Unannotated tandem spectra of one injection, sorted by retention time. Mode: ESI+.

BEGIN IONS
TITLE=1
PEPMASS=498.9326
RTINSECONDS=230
70.0640 8
120.0774 100
121.0803 9
129.0989 23
141.0982 10
169.0930 13
186.1194 14
199.1030 12
217.1284 21
219.1446 31
226.1139 6
227.0980 23
245.1237 9
247.1389 13
258.1405 7
326.1664 9
461.2651 6
467.2487 5
END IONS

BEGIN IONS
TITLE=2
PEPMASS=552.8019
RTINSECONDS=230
70.0640 19
120.0778 28
136.0721 22
143.1143 26
155.0774 16
199.1030 22
217.1289 100
218.1428 47
227.0978 73
230.1084 56
245.1235 38
326.1657 48
337.2185 26
365.2130 56
366.2162 15
464.2805 18
467.7498 17
468.2506 15
END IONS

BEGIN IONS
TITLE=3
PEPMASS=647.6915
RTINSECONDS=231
86.0941 24
101.0682 16
136.0719 100
155.0772 36
181.0929 13
183.1448 41
211.1389 24
240.1662 21
249.1550 82
250.1565 20
266.1074 19
268.1600 26
277.1498 17
292.1232 14
351.1973 32
471.7565 28
472.2581 15
544.3516 33
END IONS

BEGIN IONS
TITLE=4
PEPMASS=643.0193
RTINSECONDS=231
86.0941 21
101.0689 16
127.0810 16
136.0722 100
155.0778 38
183.1439 35
211.1397 20
240.1662 21
249.1556 55
256.1397 18
266.1099 18
268.1587 20
277.1494 24
292.1245 16
351.1988 33
379.1924 19
399.1602 18
542.2465 37
END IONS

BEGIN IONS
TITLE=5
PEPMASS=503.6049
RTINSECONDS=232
70.0638 8
120.0772 100
121.0816 12
129.0986 23
141.0987 14
144.0983 8
169.0935 20
186.1197 18
199.1021 13
217.1294 25
219.1446 39
227.0974 28
245.1255 9
247.1385 18
272.1565 13
326.1660 9
474.2567 8
475.2797 9
END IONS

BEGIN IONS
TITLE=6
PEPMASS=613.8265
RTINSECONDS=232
148.0015 12
173.1241 12
201.1187 11
319.2371 6
337.2480 27
338.2519 8
395.2484 9
462.2621 100
463.2669 28
464.2623 8
480.2720 20
484.2422 14
498.2836 6
500.2079 9
502.2556 13
520.2730 19
536.2286 25
537.2327 8
END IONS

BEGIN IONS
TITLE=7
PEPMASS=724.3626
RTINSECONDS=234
86.0939 18
132.0976 20
169.1299 65
187.1402 28
197.1234 48
198.0856 18
215.1341 21
216.0950 23
217.1286 23
233.1436 100
285.1144 27
326.1652 86
457.2045 19
475.2116 19
536.2307 43
542.7451 28
570.2834 18
671.3392 22
END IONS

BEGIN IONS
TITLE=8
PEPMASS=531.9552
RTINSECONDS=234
120.0774 100
121.0813 9
129.0986 26
141.0978 13
169.0920 14
186.1193 15
199.1036 15
217.1292 21
219.1446 47
220.1465 8
227.0989 29
240.1291 13
245.1238 13
246.1770 9
247.1398 16
326.1680 10
462.2314 10
516.7875 10
END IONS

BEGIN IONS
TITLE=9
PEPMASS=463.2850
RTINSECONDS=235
86.0943 20
120.0772 100
121.0804 9
132.0972 3
191.1134 97
192.1162 13
219.1079 46
220.1105 7
233.1587 10
245.1806 24
261.1549 4
332.1926 4
END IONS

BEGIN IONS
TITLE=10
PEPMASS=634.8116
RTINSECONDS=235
70.0640 8
120.0769 5
136.0715 9
228.1290 7
233.1225 12
243.1040 10
261.1175 5
279.1284 100
280.1319 17
342.1748 7
357.1459 12
359.1954 5
470.2295 6
504.2134 8
536.2277 55
537.2322 17
538.2335 7
617.2955 12
END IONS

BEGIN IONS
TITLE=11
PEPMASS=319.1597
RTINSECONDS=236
106.0622 7
124.0716 13
134.0565 20
135.0625 7
136.0715 6
148.0713 100
149.0764 12
166.0823 67
167.0859 4
176.0648 29
177.0724 4
178.0811 3
194.0769 67
195.0818 6
259.1401 4
END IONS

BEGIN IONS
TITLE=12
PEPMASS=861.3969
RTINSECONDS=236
136.0717 17
157.0931 11
166.0814 6
185.0876 23
253.1132 15
268.1597 5
299.1337 37
300.1370 8
327.1284 51
328.1314 11
332.1555 4
350.1656 100
351.1685 20
369.2075 6
421.2018 9
426.1965 15
497.2661 8
660.3273 5
END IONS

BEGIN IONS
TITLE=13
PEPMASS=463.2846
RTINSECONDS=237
86.0939 21
120.0769 100
121.0797 9
191.1130 76
192.1161 10
219.1077 28
220.1096 4
233.1592 9
245.1803 15
END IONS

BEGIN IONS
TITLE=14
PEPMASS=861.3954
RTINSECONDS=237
136.0715 19
157.0925 10
166.0816 6
183.1450 5
185.0869 24
253.1130 16
268.1597 5
299.1328 38
300.1353 8
327.1278 51
328.1313 11
350.1648 100
351.1685 21
369.2071 6
421.2012 9
426.1952 14
497.2645 8
660.3265 6
END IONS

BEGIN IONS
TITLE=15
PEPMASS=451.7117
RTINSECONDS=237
70.0641 11
86.0946 13
120.0772 51
132.0978 11
136.0715 100
137.0728 7
141.1001 6
169.0920 7
199.1022 14
207.1072 55
208.1092 6
227.0974 13
235.1025 48
236.1056 6
243.1272 10
283.1372 12
358.1938 7
382.1707 11
END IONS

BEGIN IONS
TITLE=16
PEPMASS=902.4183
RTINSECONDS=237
120.0770 16
136.0708 6
199.1030 6
207.1074 10
227.0974 21
235.1023 34
243.1287 5
283.1378 7
323.1661 5
358.1904 100
359.1947 18
382.1694 47
383.1724 10
517.2373 6
521.2523 16
545.2323 8
640.3578 8
902.4189 9
END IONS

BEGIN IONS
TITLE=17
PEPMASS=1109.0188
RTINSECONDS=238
183.1438 20
211.1389 30
212.0972 48
316.1440 13
415.2261 100
416.2290 26
422.2316 11
462.2601 54
463.2646 14
480.2704 48
481.2737 12
498.2812 29
527.2365 15
546.2659 11
950.9446 32
951.4501 34
951.9482 19
1109.0159 45
END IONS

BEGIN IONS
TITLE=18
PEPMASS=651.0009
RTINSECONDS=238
70.0631 7
120.0754 100
121.0786 10
129.0965 12
141.0963 14
169.0903 21
186.1163 7
199.0999 16
217.1253 34
219.1409 96
220.1440 14
227.0940 39
245.1198 16
247.1350 48
248.1386 8
318.1704 8
326.1604 20
545.2780 7
END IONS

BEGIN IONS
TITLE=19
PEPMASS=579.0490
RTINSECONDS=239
70.0640 9
120.0753 100
121.0789 10
129.0966 20
136.0690 7
169.0896 7
186.1156 8
199.0996 20
217.1255 29
219.1409 10
227.0947 31
234.1367 12
245.1185 12
267.1396 38
268.1445 9
295.1345 30
326.1612 14
394.2000 11
END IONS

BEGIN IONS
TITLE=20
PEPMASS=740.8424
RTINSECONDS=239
166.0787 8
167.0739 9
185.0842 11
209.0845 8
217.1251 27
226.1469 25
233.0872 23
245.1195 16
261.0801 9
263.1293 100
264.1331 15
326.1597 9
389.2045 9
610.8024 8
611.3028 8
633.3218 7
714.3647 12
715.3689 6
END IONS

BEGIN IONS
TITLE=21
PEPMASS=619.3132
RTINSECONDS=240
120.0745 77
141.0950 10
169.0890 14
199.0987 10
204.1249 15
217.1237 32
219.1393 100
220.1423 16
227.0927 39
245.1177 21
247.1332 61
326.1580 33
351.1891 25
450.2549 12
460.7307 19
461.2324 11
473.2222 11
496.2481 12
END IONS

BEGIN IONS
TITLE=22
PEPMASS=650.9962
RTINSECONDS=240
70.0624 7
120.0745 100
121.0772 10
129.0957 12
141.0954 14
169.0886 20
186.1157 8
199.0985 16
217.1240 34
219.1390 86
220.1426 13
227.0925 36
240.1243 6
245.1169 17
247.1331 44
248.1362 8
318.1680 6
326.1583 21
END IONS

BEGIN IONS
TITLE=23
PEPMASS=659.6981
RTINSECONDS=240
86.0923 18
101.0652 21
129.0954 100
130.0575 36
159.0837 99
160.0856 15
200.1301 32
231.1610 24
298.1072 22
315.1319 28
439.7281 47
440.2310 25
496.2689 36
496.7704 17
539.2944 29
595.8325 26
596.3301 20
652.3711 16
END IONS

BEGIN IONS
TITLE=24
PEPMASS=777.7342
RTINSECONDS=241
86.0922 21
131.1116 36
136.0684 39
155.0729 12
225.1136 18
242.1393 100
243.1427 13
249.1484 24
268.1541 14
277.1429 24
292.1169 21
405.1982 56
406.1998 13
464.7367 18
518.2799 13
530.3217 19
761.4029 13
761.9064 12
END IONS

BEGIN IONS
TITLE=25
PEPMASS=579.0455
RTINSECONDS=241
70.0617 10
120.0741 100
121.0804 8
129.0942 20
136.0698 14
141.0953 10
186.1157 7
199.0992 14
217.1239 27
219.1408 7
227.0912 33
234.1346 7
245.1162 8
248.1506 8
267.1378 36
295.1301 26
326.1570 13
394.2005 7
END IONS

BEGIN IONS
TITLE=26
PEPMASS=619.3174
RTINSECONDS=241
120.0754 89
141.0959 11
169.0901 15
199.0999 12
204.1264 18
217.1252 35
219.1409 100
220.1437 15
227.0941 47
245.1194 21
247.1350 55
248.1381 9
326.1605 36
351.1917 28
450.2584 13
460.7339 15
473.2249 10
496.2511 10
END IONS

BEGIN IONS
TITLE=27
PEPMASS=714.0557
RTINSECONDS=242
86.0927 12
101.0669 17
129.0966 96
130.0588 29
136.0692 17
159.0847 100
160.0876 12
200.1315 27
207.1040 13
231.1621 19
298.1097 23
315.1344 25
363.1926 12
620.8251 42
621.3289 27
677.3667 41
677.8676 32
678.3690 15
END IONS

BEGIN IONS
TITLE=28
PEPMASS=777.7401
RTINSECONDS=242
86.0926 24
120.0753 13
131.1123 28
136.0692 34
155.0755 11
175.1105 11
183.1421 11
211.1360 10
225.1136 16
242.1413 100
249.1504 22
268.1557 14
277.1455 24
292.1206 15
351.1913 11
405.2006 48
406.2032 10
464.7403 13
END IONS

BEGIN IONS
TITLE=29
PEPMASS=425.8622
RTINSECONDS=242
86.0936 13
119.0437 11
120.0754 47
130.0793 10
136.0708 100
137.0741 16
146.1103 9
165.0830 15
197.1193 16
219.1063 10
221.0883 7
226.1092 13
243.1285 9
334.1625 8
358.1485 12
399.6651 14
400.1697 11
424.2581 8
END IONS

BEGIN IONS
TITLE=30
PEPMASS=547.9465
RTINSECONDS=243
70.0630 8
120.0756 100
121.0789 11
129.0966 23
169.0903 8
186.1167 13
199.1009 12
217.1254 26
219.1408 9
227.0942 23
245.1199 12
267.1399 37
268.1446 7
295.1343 24
326.1619 11
376.2043 12
461.2563 8
467.2412 9
END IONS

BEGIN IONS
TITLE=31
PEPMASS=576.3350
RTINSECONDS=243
70.0628 15
86.0935 35
155.0753 20
183.1417 36
211.1363 22
231.1620 42
342.1927 50
342.6941 18
356.1901 19
390.7185 63
391.2200 29
404.7157 100
405.2157 51
405.7210 12
410.2384 21
447.2589 21
461.2561 18
467.2587 14
END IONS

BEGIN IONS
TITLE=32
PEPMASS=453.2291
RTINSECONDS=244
70.0624 18
118.0802 12
120.0751 100
121.0770 11
136.0684 20
141.0958 16
169.0896 27
171.1406 11
173.1241 11
199.1015 16
217.1256 59
219.1425 44
227.0947 16
229.1120 11
245.1199 27
247.1337 37
300.1606 11
344.1761 15
END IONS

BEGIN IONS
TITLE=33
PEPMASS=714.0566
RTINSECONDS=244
86.0930 25
101.0657 22
129.0962 100
130.0605 31
132.0960 15
136.0685 29
159.0848 88
200.1319 41
204.1067 15
207.1063 19
231.1629 34
315.1359 23
496.2941 15
620.8265 41
621.3290 40
677.3692 31
677.8716 26
678.3726 16
END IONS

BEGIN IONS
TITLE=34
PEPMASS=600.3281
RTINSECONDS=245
86.0927 15
101.0666 9
120.0758 39
129.0965 26
132.0962 22
136.0697 100
137.0731 9
183.1417 40
207.1044 12
211.1366 18
231.1612 12
244.1200 16
339.1920 26
533.7852 10
568.3140 9
582.3116 9
582.8117 9
591.2972 15
END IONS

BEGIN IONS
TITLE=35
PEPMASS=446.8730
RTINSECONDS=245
84.0780 19
86.0934 22
110.0656 15
129.0976 38
136.0698 69
173.1210 84
244.1563 14
284.1258 16
310.1390 25
336.1369 19
391.6684 28
392.6769 17
394.1822 43
394.6848 27
398.1658 17
441.2040 100
441.7050 40
442.2068 27
END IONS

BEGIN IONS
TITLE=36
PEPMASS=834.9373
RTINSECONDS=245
136.0699 78
169.1263 26
181.0899 43
197.1204 22
229.1455 68
230.1497 10
258.0988 14
264.1250 14
275.0937 16
292.1190 100
293.1227 17
421.1591 62
422.1627 16
617.2727 10
624.8591 26
625.3586 22
730.3560 14
834.9366 62
END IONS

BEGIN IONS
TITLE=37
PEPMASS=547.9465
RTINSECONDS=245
70.0634 10
86.0924 8
120.0755 100
121.0796 7
129.0966 26
136.0685 10
169.0889 9
186.1137 10
199.0996 13
217.1248 17
219.1414 10
227.0950 35
245.1185 10
267.1393 35
268.1451 9
295.1337 27
326.1624 13
376.2037 9
END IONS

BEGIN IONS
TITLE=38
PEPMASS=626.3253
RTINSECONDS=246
120.0754 84
141.0959 11
169.0899 16
199.0997 10
217.1252 36
218.1404 25
219.1410 100
220.1441 15
227.0941 42
245.1200 22
247.1350 54
248.1385 10
326.1607 35
365.2072 29
464.2734 12
467.7422 15
468.2435 10
503.2588 9
END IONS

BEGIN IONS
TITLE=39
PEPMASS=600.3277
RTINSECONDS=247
86.0928 17
101.0663 8
120.0749 38
129.0968 24
132.0959 16
136.0697 100
137.0722 8
183.1415 36
207.1043 12
211.1366 17
231.1623 10
244.1207 11
331.1498 7
339.1923 21
533.7874 7
568.3144 8
582.3080 8
591.2988 12
END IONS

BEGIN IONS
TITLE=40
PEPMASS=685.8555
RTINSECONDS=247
120.0751 25
136.0707 21
166.0464 97
171.1421 69
199.1357 100
227.0928 29
245.1214 28
265.1105 47
277.1457 59
326.1629 16
342.1659 27
455.2514 30
472.2050 14
491.2024 58
492.2036 17
555.3190 16
583.3065 51
584.3077 21
END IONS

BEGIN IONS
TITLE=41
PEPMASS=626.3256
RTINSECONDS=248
120.0754 89
141.0959 11
169.0902 15
199.0995 13
217.1251 37
218.1400 21
219.1409 100
220.1447 14
227.0943 41
245.1197 20
247.1348 50
326.1606 32
365.2075 27
464.2751 11
467.7418 11
473.2241 9
623.0143 49
624.0179 14
END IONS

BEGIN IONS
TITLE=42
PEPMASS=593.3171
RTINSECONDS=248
343.1546 100
344.1602 47
345.1646 10
466.2203 5
467.2271 6
468.2345 8
469.2423 6
470.2501 6
591.3018 18
593.3162 13
END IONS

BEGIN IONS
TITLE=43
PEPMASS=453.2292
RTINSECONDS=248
70.0632 16
72.0786 10
86.0924 9
120.0754 100
121.0795 12
136.0696 10
143.1118 17
166.0789 41
169.0903 8
171.1047 11
197.1211 8
199.1004 34
217.1251 71
218.1291 15
227.0941 68
245.1197 51
268.1570 14
326.1623 17
END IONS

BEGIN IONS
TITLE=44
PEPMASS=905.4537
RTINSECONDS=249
217.1259 15
227.0944 36
245.1194 15
265.1452 9
268.1562 15
326.1606 42
327.1638 7
415.2219 7
471.2111 16
491.2365 100
492.2393 27
570.2764 15
735.3519 69
736.3550 28
737.3594 7
740.3788 13
741.3819 7
905.4537 37
END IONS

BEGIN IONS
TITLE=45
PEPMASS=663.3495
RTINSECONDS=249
86.0927 7
120.0752 15
197.1210 6
199.0995 8
245.1046 100
246.1082 10
296.1870 7
297.1776 7
298.1667 22
342.1696 16
355.1501 7
397.2337 26
427.2592 7
455.2521 14
496.2979 27
497.3026 7
583.3074 21
584.3096 7
END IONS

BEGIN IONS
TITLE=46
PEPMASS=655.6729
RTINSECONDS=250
70.0631 9
120.0755 100
121.0794 11
129.0966 20
141.0953 14
169.0910 21
186.1160 7
199.0985 15
217.1252 32
219.1404 87
220.1453 16
227.0940 37
245.1201 16
247.1349 46
248.1388 7
318.1726 7
326.1624 16
374.1568 6
END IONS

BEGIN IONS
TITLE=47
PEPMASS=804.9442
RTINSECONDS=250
159.0851 30
173.1222 23
183.1423 16
201.1157 44
211.1364 10
226.1100 13
300.1824 31
308.1874 11
315.1365 20
330.1917 20
340.1510 19
412.2324 13
427.2425 100
428.2453 26
532.7989 13
625.8383 10
689.8669 11
710.3755 15
END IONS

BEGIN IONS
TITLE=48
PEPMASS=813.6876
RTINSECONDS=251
86.0931 30
120.0760 100
129.0973 18
173.1220 38
199.1004 18
201.1160 25
226.1105 29
227.0944 61
245.1770 39
340.1760 35
354.2030 33
425.2375 16
505.2530 67
730.3925 18
732.4137 21
732.9166 17
781.9464 27
782.4499 21
END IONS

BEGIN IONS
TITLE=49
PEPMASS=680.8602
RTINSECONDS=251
70.0622 5
110.0670 7
183.1425 4
189.0793 8
217.0742 21
229.1467 100
230.1494 14
251.1414 7
316.1394 6
365.1810 4
405.1802 3
445.1809 3
461.2734 4
461.7221 3
494.2225 4
559.2202 5
593.2856 3
672.3018 5
END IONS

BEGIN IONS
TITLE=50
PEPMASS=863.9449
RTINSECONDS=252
147.0706 15
173.1222 4
201.1155 9
227.0951 6
244.1207 100
245.1233 17
281.1159 3
299.1254 6
300.1822 13
337.2155 7
365.2067 7
412.2066 4
463.2452 4
609.3250 4
655.3217 7
776.4109 3
END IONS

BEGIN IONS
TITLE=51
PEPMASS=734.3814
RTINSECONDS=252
166.0465 66
169.1266 29
197.1207 66
227.0944 50
265.1125 55
293.1406 20
296.1876 80
297.1900 16
326.1600 32
342.1716 27
355.2539 42
373.2634 20
395.2524 38
455.2519 31
491.2044 100
492.2045 26
583.3088 58
584.3097 25
END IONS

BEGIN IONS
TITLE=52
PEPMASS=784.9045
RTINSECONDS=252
166.0459 38
199.1000 28
227.0954 45
265.1127 51
296.1865 15
298.1662 33
326.1603 26
342.1699 12
369.2409 14
397.2323 48
455.2544 15
491.2028 100
492.2084 24
493.2043 13
496.2998 50
497.3015 17
583.3077 48
584.3108 17
END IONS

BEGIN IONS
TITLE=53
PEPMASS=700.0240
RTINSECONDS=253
120.0756 100
121.0790 9
129.0967 8
141.0961 8
169.0907 11
199.1002 10
217.1254 30
227.0943 27
245.1200 14
267.1403 76
268.1447 16
295.1344 58
296.1389 12
326.1615 16
394.2019 15
694.8566 17
695.3594 15
695.8608 7
END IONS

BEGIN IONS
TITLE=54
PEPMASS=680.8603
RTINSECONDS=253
70.0629 5
110.0661 9
171.0708 6
183.1416 4
189.0792 7
217.0741 20
223.1464 4
229.1465 100
230.1497 12
251.1413 6
316.1406 5
343.1505 3
365.1829 4
461.2740 3
494.2228 4
559.2247 4
607.3042 4
672.3049 5
END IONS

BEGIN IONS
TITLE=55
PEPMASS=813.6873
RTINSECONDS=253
86.0940 27
120.0759 100
129.0971 28
169.1261 67
173.1214 33
197.1212 44
201.1134 27
230.1050 50
245.1785 50
258.0995 60
342.2306 45
437.1913 27
681.4023 50
681.9008 61
782.4514 27
801.4503 42
809.9471 32
810.4526 68
END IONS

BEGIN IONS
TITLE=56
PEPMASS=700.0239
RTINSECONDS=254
120.0754 100
121.0784 9
129.0972 11
141.0955 7
169.0904 13
199.1000 13
217.1256 29
219.1414 9
227.0950 28
245.1198 15
267.1396 72
268.1448 15
295.1353 51
296.1384 13
326.1606 15
394.2018 14
694.8582 12
695.3591 12
END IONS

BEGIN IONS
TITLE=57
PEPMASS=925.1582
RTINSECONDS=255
130.0588 26
136.0698 22
159.0851 100
211.1370 34
231.1616 42
261.1149 27
298.1097 25
315.1356 52
359.2182 21
374.1979 21
743.7294 21
848.1088 26
848.4384 36
848.7734 36
881.1285 23
881.4590 35
881.7958 27
925.1570 65
END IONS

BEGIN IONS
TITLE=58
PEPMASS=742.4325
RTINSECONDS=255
127.0818 19
155.0755 57
183.1419 65
211.1361 100
231.1616 30
245.1190 15
284.1303 27
302.1409 25
324.2179 40
399.1905 39
441.2957 91
442.2968 27
484.2808 27
512.2711 32
597.3608 21
625.3563 38
626.3598 18
742.4305 56
END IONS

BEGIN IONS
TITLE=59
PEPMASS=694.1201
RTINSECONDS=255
86.0926 16
101.0653 19
120.0757 14
129.0955 30
130.0577 42
136.0707 17
147.0712 26
159.0853 100
160.0894 13
183.1420 16
211.1377 30
227.0958 17
231.1631 16
233.1186 37
261.1143 30
267.1407 14
298.1075 14
424.1772 14
END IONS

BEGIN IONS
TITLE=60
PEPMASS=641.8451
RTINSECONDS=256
101.0664 23
130.0593 36
132.0961 13
159.0852 100
185.0850 14
187.0798 13
231.1627 21
256.1206 13
273.1467 13
297.1459 32
298.1099 24
315.1353 21
384.1763 65
410.2287 14
469.2644 16
497.2587 51
498.2610 14
610.3403 28
END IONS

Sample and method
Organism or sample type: Mus musculus
Mass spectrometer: impact
Run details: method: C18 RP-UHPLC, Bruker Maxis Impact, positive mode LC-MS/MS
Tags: GNPS, Metabolomics, mus musculus
Accession: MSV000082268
